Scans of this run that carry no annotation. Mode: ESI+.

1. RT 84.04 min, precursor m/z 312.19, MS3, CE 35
112.0501 = 4 / 227.0891 = 100

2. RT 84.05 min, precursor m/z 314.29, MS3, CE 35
112.0628 = 9 / 134.9562 = 2 / 160.9689 = 19 / 187.1591 = 13 / 192.3324 = 10 / 199.1060 = 10 / 201.1021 = 100 / 203.3551 = 15 / 227.8511 = 2 / 229.0365 = 15

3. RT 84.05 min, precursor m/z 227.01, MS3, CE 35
141.0888 = 2 / 169.0363 = 28 / 197.0813 = 65 / 199.0102 = 100 / 209.1179 = 7

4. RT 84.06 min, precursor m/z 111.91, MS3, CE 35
68.9004 = 100 / 73.5646 = 3 / 82.5140 = 7 / 83.8309 = 68

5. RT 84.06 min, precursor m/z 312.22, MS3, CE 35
111.9881 = 6 / 161.1682 = 3 / 227.0647 = 100

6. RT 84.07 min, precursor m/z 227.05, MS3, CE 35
140.8802 = 2 / 168.9503 = 34 / 197.0728 = 58 / 199.1362 = 100 / 209.1963 = 4

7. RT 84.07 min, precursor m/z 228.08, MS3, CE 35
142.0142 = 2 / 169.0476 = 5 / 169.9956 = 25 / 197.1035 = 5 / 198.0829 = 66 / 199.2525 = 6 / 200.0449 = 100 / 210.0998 = 6

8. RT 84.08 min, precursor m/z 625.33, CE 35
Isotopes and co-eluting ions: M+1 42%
227.0627 = 15 / 312.1380 = 100 / 313.2018 = 7 / 314.3232 = 17

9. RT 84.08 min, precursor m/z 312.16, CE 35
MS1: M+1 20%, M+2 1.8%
112.0402 = 5 / 164.0760 = 2 / 227.0348 = 100

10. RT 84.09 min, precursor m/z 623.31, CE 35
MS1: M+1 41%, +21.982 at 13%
227.1676 = 22 / 312.2099 = 100 / 603.3949 = 5

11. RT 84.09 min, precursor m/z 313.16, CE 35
112.0021 = 5 / 227.0371 = 100 / 228.0350 = 40

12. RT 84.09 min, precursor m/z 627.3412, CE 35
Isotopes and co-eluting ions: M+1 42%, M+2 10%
314.3007 = 83 / 315.1665 = 100 / 316.2119 = 69 / 544.4368 = 4 / 579.5992 = 2 / 611.1600 = 2

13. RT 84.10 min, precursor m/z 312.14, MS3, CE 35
111.9591 = 3 / 227.0939 = 100

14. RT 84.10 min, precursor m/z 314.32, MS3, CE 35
111.9851 = 24 / 161.0527 = 39 / 192.0477 = 48 / 201.0687 = 100 / 229.0484 = 42 / 274.6371 = 10 / 286.3864 = 4

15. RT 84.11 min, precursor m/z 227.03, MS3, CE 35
141.0310 = 4 / 169.0069 = 34 / 197.0809 = 63 / 198.9866 = 100 / 209.0581 = 6

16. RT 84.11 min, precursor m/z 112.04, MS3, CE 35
68.7191 = 100 / 83.0639 = 5 / 84.1219 = 17

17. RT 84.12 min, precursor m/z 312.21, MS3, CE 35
112.0423 = 3 / 227.0687 = 100

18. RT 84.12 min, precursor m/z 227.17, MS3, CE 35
169.1360 = 15 / 196.9212 = 34 / 199.1576 = 100 / 208.9874 = 2

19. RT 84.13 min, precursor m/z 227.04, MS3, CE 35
141.0745 = 4 / 169.0059 = 35 / 197.0667 = 70 / 199.0560 = 100 / 209.0040 = 5

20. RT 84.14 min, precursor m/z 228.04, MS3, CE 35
142.0443 = 4 / 169.0150 = 5 / 170.0695 = 30 / 197.0357 = 8 / 198.0428 = 54 / 199.0279 = 10 / 200.0060 = 100 / 210.0555 = 4

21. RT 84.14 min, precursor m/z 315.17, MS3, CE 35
112.1259 = 67 / 138.4588 = 18 / 162.1057 = 33 / 171.2738 = 38 / 184.1552 = 23 / 193.2690 = 37 / 201.1517 = 29 / 201.9071 = 100 / 228.9285 = 30 / 230.1176 = 50

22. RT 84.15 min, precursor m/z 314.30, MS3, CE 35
112.1266 = 28 / 134.7987 = 9 / 192.0427 = 100 / 201.1028 = 17 / 218.3116 = 16 / 229.3553 = 8 / 230.1607 = 28 / 272.0492 = 54

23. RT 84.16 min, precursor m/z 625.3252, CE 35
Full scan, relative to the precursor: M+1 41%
227.0708 = 19 / 228.0939 = 3 / 312.2023 = 100 / 313.2755 = 37 / 314.3038 = 10

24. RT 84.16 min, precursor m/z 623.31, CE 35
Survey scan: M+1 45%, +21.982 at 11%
227.1080 = 15 / 312.1727 = 100

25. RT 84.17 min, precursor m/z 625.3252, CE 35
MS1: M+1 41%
312.0806 = 89 / 313.0880 = 100 / 367.2129 = 41 / 393.8642 = 22 / 450.2131 = 29 / 451.4699 = 25 / 464.1343 = 41 / 503.1159 = 22 / 567.1719 = 41 / 608.4292 = 48

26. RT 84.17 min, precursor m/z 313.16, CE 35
111.9462 = 6 / 164.0641 = 2 / 227.0688 = 100 / 228.1003 = 31

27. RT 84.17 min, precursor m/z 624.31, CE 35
312.2488 = 100 / 421.5117 = 49 / 433.3039 = 54 / 462.5577 = 84 / 467.7227 = 65 / 538.2318 = 95 / 539.2629 = 68 / 583.5735 = 51 / 605.5165 = 48 / 607.6831 = 81

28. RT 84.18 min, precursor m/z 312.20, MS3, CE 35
111.9938 = 5 / 227.0008 = 100

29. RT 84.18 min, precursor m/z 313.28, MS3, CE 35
173.0203 = 4 / 201.2281 = 5 / 227.0711 = 38 / 228.1557 = 100

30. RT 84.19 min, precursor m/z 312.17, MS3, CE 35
112.0765 = 5 / 164.1714 = 3 / 227.0862 = 100

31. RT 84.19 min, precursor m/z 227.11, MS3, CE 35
141.0892 = 19 / 169.0170 = 50 / 191.7570 = 5 / 197.0547 = 73 / 199.0945 = 100 / 209.2171 = 16 / 215.3335 = 9

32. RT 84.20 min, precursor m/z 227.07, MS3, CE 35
140.9927 = 5 / 169.0612 = 34 / 197.0289 = 64 / 199.0492 = 100 / 209.0441 = 7

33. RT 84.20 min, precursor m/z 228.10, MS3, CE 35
169.1770 = 12 / 170.0106 = 31 / 197.9906 = 74 / 199.1191 = 8 / 200.1087 = 100 / 210.1129 = 7

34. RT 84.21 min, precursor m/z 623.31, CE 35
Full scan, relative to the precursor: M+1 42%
227.0948 = 29 / 312.3155 = 100 / 313.2410 = 79 / 367.2455 = 16 / 471.1703 = 14 / 495.4547 = 9 / 535.2662 = 12 / 580.3074 = 15 / 605.5920 = 10 / 606.5344 = 31

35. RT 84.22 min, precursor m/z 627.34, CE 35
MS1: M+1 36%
312.2493 = 3 / 314.1615 = 100

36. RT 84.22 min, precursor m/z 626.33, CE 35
227.0798 = 18 / 228.1431 = 4 / 312.1802 = 100 / 313.2184 = 82 / 314.2536 = 19 / 315.3099 = 11 / 584.9637 = 3 / 608.5178 = 3

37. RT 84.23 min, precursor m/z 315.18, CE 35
111.9866 = 53 / 113.0312 = 9 / 161.0166 = 10 / 192.0750 = 26 / 193.1236 = 10 / 201.0657 = 100 / 202.1115 = 44 / 228.2473 = 14 / 229.1540 = 65 / 230.0661 = 38

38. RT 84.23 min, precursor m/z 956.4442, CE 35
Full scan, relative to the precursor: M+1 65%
494.4392 = 20 / 570.2336 = 13 / 617.7056 = 21 / 684.2087 = 23 / 706.4117 = 7 / 711.7493 = 5 / 713.6035 = 8 / 898.3248 = 36 / 923.5864 = 100 / 938.6484 = 9

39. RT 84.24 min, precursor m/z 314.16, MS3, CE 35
111.9743 = 59 / 131.1381 = 12 / 161.0987 = 54 / 173.0940 = 19 / 181.0109 = 22 / 187.1429 = 36 / 192.0872 = 26 / 201.1360 = 100 / 228.1632 = 10 / 229.0940 = 88

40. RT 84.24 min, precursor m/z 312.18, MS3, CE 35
111.6822 = 12 / 150.7582 = 8 / 160.9075 = 7 / 164.1427 = 4 / 227.1427 = 100

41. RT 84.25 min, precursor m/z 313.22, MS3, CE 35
112.9975 = 15 / 170.0599 = 4 / 211.0801 = 2 / 227.1117 = 17 / 228.1365 = 100

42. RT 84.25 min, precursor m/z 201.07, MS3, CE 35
79.1294 = 2 / 135.0444 = 42 / 143.0683 = 10 / 145.1387 = 2 / 159.0764 = 7 / 166.8884 = 2 / 171.1041 = 100 / 173.0083 = 64 / 185.8709 = 3

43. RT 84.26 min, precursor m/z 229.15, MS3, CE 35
149.0117 = 9 / 161.0031 = 11 / 171.0242 = 34 / 181.0909 = 9 / 185.1319 = 13 / 198.5057 = 25 / 199.1260 = 69 / 200.0913 = 10 / 201.0724 = 100 / 211.0323 = 32

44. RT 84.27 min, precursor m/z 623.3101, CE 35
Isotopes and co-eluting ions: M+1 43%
227.0999 = 12 / 312.1927 = 100 / 313.2910 = 13

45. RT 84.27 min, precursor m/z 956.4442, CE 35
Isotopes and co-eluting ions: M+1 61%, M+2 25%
407.1834 = 56 / 494.4411 = 80 / 538.0825 = 52 / 645.4016 = 52 / 784.1356 = 62 / 803.2990 = 63 / 858.3670 = 71 / 870.1237 = 93 / 898.6630 = 50 / 926.4857 = 100

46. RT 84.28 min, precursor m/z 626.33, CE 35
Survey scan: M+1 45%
227.2329 = 39 / 228.1343 = 18 / 312.2126 = 93 / 313.3301 = 100 / 314.3561 = 18 / 315.2164 = 23 / 440.2604 = 9 / 451.3365 = 9 / 608.4953 = 13 / 616.9037 = 11

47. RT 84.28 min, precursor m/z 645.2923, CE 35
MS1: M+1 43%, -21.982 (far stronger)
334.1537 = 100

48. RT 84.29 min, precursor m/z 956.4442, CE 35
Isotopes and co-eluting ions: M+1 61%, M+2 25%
400.2008 = 54 / 518.2361 = 34 / 559.5609 = 18 / 620.4592 = 22 / 633.9533 = 27 / 646.3557 = 41 / 649.9379 = 22 / 840.6693 = 100 / 938.8705 = 68 / 939.8956 = 48

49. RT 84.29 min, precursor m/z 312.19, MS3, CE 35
112.0224 = 6 / 227.0232 = 100

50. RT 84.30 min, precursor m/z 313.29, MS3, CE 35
228.0399 = 100 / 281.8965 = 51 / 295.4624 = 28

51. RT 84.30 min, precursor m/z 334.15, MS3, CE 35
169.7858 = 100

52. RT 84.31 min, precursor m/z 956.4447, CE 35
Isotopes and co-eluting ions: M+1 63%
467.0415 = 29 / 494.5700 = 18 / 516.2537 = 14 / 786.4875 = 17 / 923.3071 = 100 / 937.4766 = 35

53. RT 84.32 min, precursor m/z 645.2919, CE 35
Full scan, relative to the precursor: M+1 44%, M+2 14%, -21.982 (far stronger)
334.1595 = 100

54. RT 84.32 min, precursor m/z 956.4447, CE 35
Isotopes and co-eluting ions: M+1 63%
386.1705 = 5 / 393.3236 = 29 / 594.2645 = 12 / 620.3546 = 18 / 646.3928 = 30 / 792.2192 = 42 / 800.6899 = 9 / 871.2148 = 38 / 914.6514 = 16 / 923.7643 = 100

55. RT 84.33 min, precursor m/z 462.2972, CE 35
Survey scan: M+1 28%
290.3388 = 5 / 308.3651 = 34 / 444.3014 = 100

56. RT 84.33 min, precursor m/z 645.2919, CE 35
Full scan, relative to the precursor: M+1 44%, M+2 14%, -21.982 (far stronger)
334.1904 = 100 / 335.2639 = 81 / 626.3910 = 4

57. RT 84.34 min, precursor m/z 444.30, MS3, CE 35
290.3060 = 100

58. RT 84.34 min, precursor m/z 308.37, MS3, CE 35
128.0632 = 40 / 133.1884 = 30 / 154.1805 = 36 / 182.2020 = 46 / 196.2231 = 73 / 198.2599 = 32 / 210.4688 = 35 / 212.0497 = 57 / 280.4935 = 54 / 290.4783 = 100

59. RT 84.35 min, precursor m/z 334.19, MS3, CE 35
113.1120 = 100

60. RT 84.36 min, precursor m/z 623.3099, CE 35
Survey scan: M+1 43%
198.9824 = 5 / 227.1018 = 18 / 228.1568 = 5 / 312.1721 = 100 / 313.2365 = 57 / 314.1570 = 42 / 404.2840 = 4 / 462.6968 = 4 / 532.8225 = 4 / 583.9388 = 5

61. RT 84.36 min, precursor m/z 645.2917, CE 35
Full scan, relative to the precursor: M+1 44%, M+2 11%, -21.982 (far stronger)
334.1753 = 100

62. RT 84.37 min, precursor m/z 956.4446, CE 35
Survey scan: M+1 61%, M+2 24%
448.9138 = 70 / 542.5052 = 44 / 610.2714 = 43 / 693.0267 = 100 / 742.4500 = 33 / 819.2443 = 57 / 865.4484 = 45 / 921.2742 = 34 / 926.9201 = 69 / 940.6860 = 82

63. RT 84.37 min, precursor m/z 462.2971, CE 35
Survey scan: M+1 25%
308.3555 = 34 / 444.3918 = 100

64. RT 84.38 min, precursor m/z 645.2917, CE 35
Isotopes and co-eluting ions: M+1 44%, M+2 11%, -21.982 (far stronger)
334.1517 = 100 / 335.2498 = 74

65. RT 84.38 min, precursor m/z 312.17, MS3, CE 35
164.1131 = 3 / 169.0351 = 3 / 227.1222 = 100

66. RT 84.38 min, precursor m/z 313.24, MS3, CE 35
112.1514 = 14 / 226.9432 = 62 / 228.1611 = 100

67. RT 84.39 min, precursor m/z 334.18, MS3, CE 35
102.2566 = 100

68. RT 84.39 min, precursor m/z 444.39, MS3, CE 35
290.3770 = 100

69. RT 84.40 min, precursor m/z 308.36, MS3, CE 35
94.8797 = 59 / 135.3309 = 66 / 149.2547 = 72 / 154.0972 = 47 / 210.4235 = 61 / 264.1381 = 45 / 276.3238 = 100 / 278.4586 = 50 / 280.2226 = 49 / 290.2967 = 88

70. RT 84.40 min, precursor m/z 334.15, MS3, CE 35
148.1448 = 100

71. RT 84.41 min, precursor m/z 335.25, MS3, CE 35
263.6689 = 100

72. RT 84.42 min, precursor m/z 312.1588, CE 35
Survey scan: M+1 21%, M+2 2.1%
111.8985 = 5 / 227.0173 = 100

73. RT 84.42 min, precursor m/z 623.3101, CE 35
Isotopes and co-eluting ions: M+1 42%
227.1950 = 24 / 286.7544 = 19 / 312.2561 = 100 / 313.1437 = 44 / 314.3604 = 17 / 449.4638 = 23 / 470.4618 = 20 / 509.5170 = 24 / 567.4299 = 19 / 607.5606 = 18

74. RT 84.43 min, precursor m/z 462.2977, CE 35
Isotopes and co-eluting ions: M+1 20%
308.3706 = 34 / 444.3228 = 100

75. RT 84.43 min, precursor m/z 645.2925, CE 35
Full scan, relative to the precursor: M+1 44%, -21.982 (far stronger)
334.2301 = 100 / 335.2689 = 84 / 471.1601 = 2 / 628.5615 = 3

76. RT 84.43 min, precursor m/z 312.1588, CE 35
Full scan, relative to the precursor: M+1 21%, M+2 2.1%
111.9837 = 11 / 112.9855 = 4 / 165.0389 = 3 / 201.0140 = 7 / 227.0137 = 31 / 228.0618 = 100 / 229.0460 = 71

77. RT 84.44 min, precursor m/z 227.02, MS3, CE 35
140.9732 = 4 / 169.0886 = 35 / 197.0846 = 65 / 199.0509 = 100 / 209.0460 = 6

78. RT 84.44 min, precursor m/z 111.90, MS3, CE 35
68.9623 = 100 / 84.0665 = 21

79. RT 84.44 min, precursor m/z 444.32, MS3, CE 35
290.3171 = 100

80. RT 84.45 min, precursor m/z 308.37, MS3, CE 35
90.9154 = 13 / 100.0557 = 12 / 109.2068 = 27 / 123.0809 = 14 / 150.9870 = 15 / 154.0357 = 12 / 212.1763 = 13 / 264.4264 = 18 / 280.1750 = 21 / 290.5087 = 100

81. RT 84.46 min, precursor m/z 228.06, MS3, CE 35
141.9995 = 3 / 169.0786 = 7 / 170.0850 = 26 / 197.1220 = 7 / 198.1430 = 62 / 199.9909 = 100 / 210.1731 = 6

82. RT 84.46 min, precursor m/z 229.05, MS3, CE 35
169.1062 = 11 / 170.1280 = 7 / 171.1131 = 29 / 197.0909 = 10 / 199.0119 = 100 / 200.0319 = 22 / 201.0274 = 100 / 211.1098 = 6

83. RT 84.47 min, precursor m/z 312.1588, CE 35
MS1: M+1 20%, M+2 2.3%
111.9641 = 6 / 164.0064 = 2 / 227.0347 = 100

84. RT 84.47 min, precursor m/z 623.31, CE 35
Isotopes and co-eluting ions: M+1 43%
227.1791 = 12 / 228.1481 = 20 / 312.3566 = 100 / 313.2497 = 78 / 314.2337 = 56 / 405.4724 = 3 / 462.7114 = 12 / 509.3240 = 3 / 510.3376 = 7 / 583.9792 = 10

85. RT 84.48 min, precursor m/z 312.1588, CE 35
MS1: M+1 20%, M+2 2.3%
111.9710 = 8 / 113.0234 = 5 / 201.0919 = 5 / 227.0136 = 29 / 228.0794 = 97 / 229.1161 = 100

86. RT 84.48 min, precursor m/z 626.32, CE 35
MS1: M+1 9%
314.1145 = 31 / 367.3868 = 23 / 378.2727 = 44 / 392.2225 = 23 / 458.3679 = 22 / 477.3262 = 22 / 544.2645 = 37 / 567.3306 = 100 / 591.6990 = 22 / 608.5995 = 53

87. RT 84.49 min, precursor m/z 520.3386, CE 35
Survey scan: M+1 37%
184.0307 = 78 / 502.4523 = 100

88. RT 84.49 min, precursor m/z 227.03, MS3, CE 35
141.0864 = 5 / 168.9860 = 32 / 197.0654 = 63 / 199.0450 = 100 / 209.1110 = 6

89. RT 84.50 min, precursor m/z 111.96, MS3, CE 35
68.9653 = 100 / 69.7828 = 7 / 95.1769 = 9

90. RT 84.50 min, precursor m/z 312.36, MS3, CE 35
112.2721 = 18 / 227.1432 = 100 / 229.7814 = 9

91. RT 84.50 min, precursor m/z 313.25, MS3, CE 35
99.8465 = 84 / 228.9108 = 100

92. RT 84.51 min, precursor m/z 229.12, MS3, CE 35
169.0198 = 9 / 170.2975 = 8 / 171.0373 = 28 / 173.1378 = 3 / 197.1110 = 10 / 198.1544 = 10 / 199.0592 = 71 / 200.2392 = 18 / 201.1011 = 100 / 211.1452 = 9

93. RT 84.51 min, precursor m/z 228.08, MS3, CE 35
168.9725 = 5 / 170.0172 = 24 / 196.9611 = 2 / 198.0711 = 56 / 199.5265 = 10 / 200.1444 = 100 / 210.1234 = 7

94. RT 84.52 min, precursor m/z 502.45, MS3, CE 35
307.2390 = 2 / 443.3597 = 100

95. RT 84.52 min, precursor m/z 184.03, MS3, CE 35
59.9511 = 8 / 85.9769 = 100 / 124.8388 = 40 / 165.9583 = 3

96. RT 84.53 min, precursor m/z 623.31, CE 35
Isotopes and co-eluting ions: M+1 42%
227.1081 = 12 / 312.2133 = 100

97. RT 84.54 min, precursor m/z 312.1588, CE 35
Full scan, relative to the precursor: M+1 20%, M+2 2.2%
111.9911 = 6 / 164.0959 = 2 / 227.0411 = 100

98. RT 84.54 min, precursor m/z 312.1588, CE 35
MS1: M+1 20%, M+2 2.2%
112.0103 = 9 / 112.9371 = 3 / 164.1047 = 2 / 227.0304 = 97 / 228.0696 = 100

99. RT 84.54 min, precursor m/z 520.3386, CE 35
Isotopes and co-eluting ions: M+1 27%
184.0365 = 67 / 502.4589 = 100

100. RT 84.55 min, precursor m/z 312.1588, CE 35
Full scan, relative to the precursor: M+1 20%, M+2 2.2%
112.0017 = 10 / 112.9560 = 6 / 164.1404 = 2 / 165.1277 = 2 / 201.0037 = 6 / 227.0211 = 22 / 228.0746 = 100 / 229.0443 = 99

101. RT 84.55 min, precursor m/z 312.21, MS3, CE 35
111.9663 = 8 / 164.2031 = 3 / 227.0194 = 100

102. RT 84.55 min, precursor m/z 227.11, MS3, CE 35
169.0657 = 23 / 186.7072 = 4 / 197.0999 = 51 / 199.1346 = 100 / 209.1935 = 2

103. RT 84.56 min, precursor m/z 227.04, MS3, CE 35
141.0544 = 3 / 168.9910 = 35 / 197.0200 = 59 / 199.0187 = 100 / 209.0351 = 11

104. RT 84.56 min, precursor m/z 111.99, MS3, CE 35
68.8932 = 100 / 69.7531 = 10 / 83.9730 = 10

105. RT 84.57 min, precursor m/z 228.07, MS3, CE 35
142.1119 = 2 / 168.9384 = 4 / 169.9703 = 31 / 197.2032 = 7 / 198.0744 = 56 / 199.3065 = 11 / 200.0180 = 100 / 210.0378 = 8

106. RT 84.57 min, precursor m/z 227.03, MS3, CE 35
141.0404 = 3 / 169.0845 = 31 / 197.0222 = 64 / 199.0449 = 100 / 209.0994 = 5

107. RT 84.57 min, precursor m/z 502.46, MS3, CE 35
162.9383 = 3 / 263.2369 = 2 / 443.3729 = 100

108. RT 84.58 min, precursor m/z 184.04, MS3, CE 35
60.0098 = 7 / 71.0236 = 4 / 74.2409 = 3 / 85.8932 = 100 / 103.9652 = 7 / 125.0160 = 38 / 166.0474 = 4

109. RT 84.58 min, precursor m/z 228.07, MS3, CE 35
141.7758 = 3 / 168.9786 = 4 / 170.0364 = 31 / 197.3479 = 13 / 198.0387 = 56 / 199.2340 = 10 / 200.0243 = 100 / 210.0917 = 7

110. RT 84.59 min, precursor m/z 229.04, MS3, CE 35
169.0992 = 9 / 169.9614 = 9 / 171.0176 = 29 / 173.0539 = 5 / 197.0795 = 6 / 197.9671 = 7 / 199.0956 = 71 / 199.9951 = 8 / 201.1102 = 100 / 211.0254 = 8

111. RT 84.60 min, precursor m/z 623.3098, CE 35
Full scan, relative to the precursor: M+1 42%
227.1171 = 15 / 312.2471 = 100

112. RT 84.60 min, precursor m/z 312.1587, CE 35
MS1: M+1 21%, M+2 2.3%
112.0504 = 9 / 113.0080 = 3 / 164.0715 = 3 / 227.0647 = 100 / 228.0593 = 66

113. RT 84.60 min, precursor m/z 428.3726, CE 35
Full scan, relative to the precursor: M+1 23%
267.1584 = 26 / 369.2396 = 100

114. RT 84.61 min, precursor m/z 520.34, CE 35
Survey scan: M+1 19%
184.0935 = 77 / 502.4324 = 100

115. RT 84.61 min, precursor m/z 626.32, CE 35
228.1818 = 21 / 312.2690 = 30 / 313.2611 = 64 / 314.2609 = 100 / 315.2324 = 34 / 379.4351 = 14 / 411.9523 = 13 / 441.7870 = 21 / 510.5060 = 16 / 585.0078 = 31

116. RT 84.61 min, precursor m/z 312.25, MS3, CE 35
111.9390 = 11 / 164.0195 = 3 / 227.0225 = 100

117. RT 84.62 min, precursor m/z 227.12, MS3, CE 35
140.8758 = 5 / 169.0548 = 54 / 197.1140 = 57 / 198.4605 = 5 / 199.1580 = 100 / 209.1013 = 13 / 211.7511 = 3

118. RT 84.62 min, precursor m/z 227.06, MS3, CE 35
141.0075 = 3 / 168.9512 = 33 / 197.0423 = 69 / 199.0078 = 100 / 209.1179 = 7

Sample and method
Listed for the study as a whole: food metagenome, blank sample
Mass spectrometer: LTQ-FT (Thermo Fisher Scientific)
Run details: organism: food metagenome; food: Pork sausage Vienna
Dataset: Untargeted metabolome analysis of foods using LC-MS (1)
